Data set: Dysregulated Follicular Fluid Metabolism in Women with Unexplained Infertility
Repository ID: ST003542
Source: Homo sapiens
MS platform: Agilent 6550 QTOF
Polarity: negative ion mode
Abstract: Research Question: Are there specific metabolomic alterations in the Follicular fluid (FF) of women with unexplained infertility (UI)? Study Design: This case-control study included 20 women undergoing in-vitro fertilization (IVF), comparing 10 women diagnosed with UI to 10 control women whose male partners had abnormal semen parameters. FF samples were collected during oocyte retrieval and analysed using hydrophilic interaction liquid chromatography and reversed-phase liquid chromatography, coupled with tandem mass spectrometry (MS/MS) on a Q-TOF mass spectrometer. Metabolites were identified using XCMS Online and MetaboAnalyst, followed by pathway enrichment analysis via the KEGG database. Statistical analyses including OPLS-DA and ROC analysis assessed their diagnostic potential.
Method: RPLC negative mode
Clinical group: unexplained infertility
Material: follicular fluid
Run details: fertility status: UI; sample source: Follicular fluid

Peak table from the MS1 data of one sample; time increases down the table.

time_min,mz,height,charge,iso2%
6.35,483.0649,2.9e3,-,-
6.35,253.0772,2.5e3,-,-
6.35,497.3245,2.3e3,-,-
6.35,618.2734,1.9e3,1,-
6.35,819.4804,1.7e3,-,-
6.35,482.1588,1.2e3,-,-
6.35,405.1535,1.2e3,-,-
6.35,135.0406,1.2e3,-,-
6.35,210.9907,1.0e3,-,-
6.35,529.2236,7.7e2,-,-
6.39,562.2857,3.6e3,1,-
6.39,442.9987,1.6e3,-,-
6.39,431.2695,1.4e3,-,-
6.39,735.3134,1.2e3,-,-
6.39,412.1780,1.1e3,-,-
6.39,331.1849,9.1e2,-,-
6.39,221.1131,8.4e2,-,-
6.39,492.0356,7.8e2,-,-
6.43,439.1264,3.3e3,-,-
6.43,485.0656,2.7e3,-,-
6.43,403.1567,1.8e3,-,-
6.43,266.0969,1.6e3,-,-
6.43,288.9900,1.4e3,-,-
6.43,430.2580,1.3e3,-,-
6.43,513.0007,1.3e3,-,-
6.43,279.1524,9.7e2,-,-
6.43,399.1725,9.3e2,-,-
6.43,188.8690,7.5e2,-,-
6.44,435.1374,2.8e3,-,-
6.44,429.2544,2.5e3,-,-
6.44,434.2273,2.1e3,-,-
6.44,375.2091,1.9e3,-,-
6.44,412.1815,1.4e3,-,-
6.44,366.1838,1.3e3,-,-
6.44,757.2942,1.2e3,1,-
6.44,429.1895,1.2e3,-,-
6.44,441.0834,1.1e3,-,-
6.44,493.1859,7.9e2,-,-
6.48,620.2882,3.8e3,1,-
6.48,523.2000,1.6e3,-,-
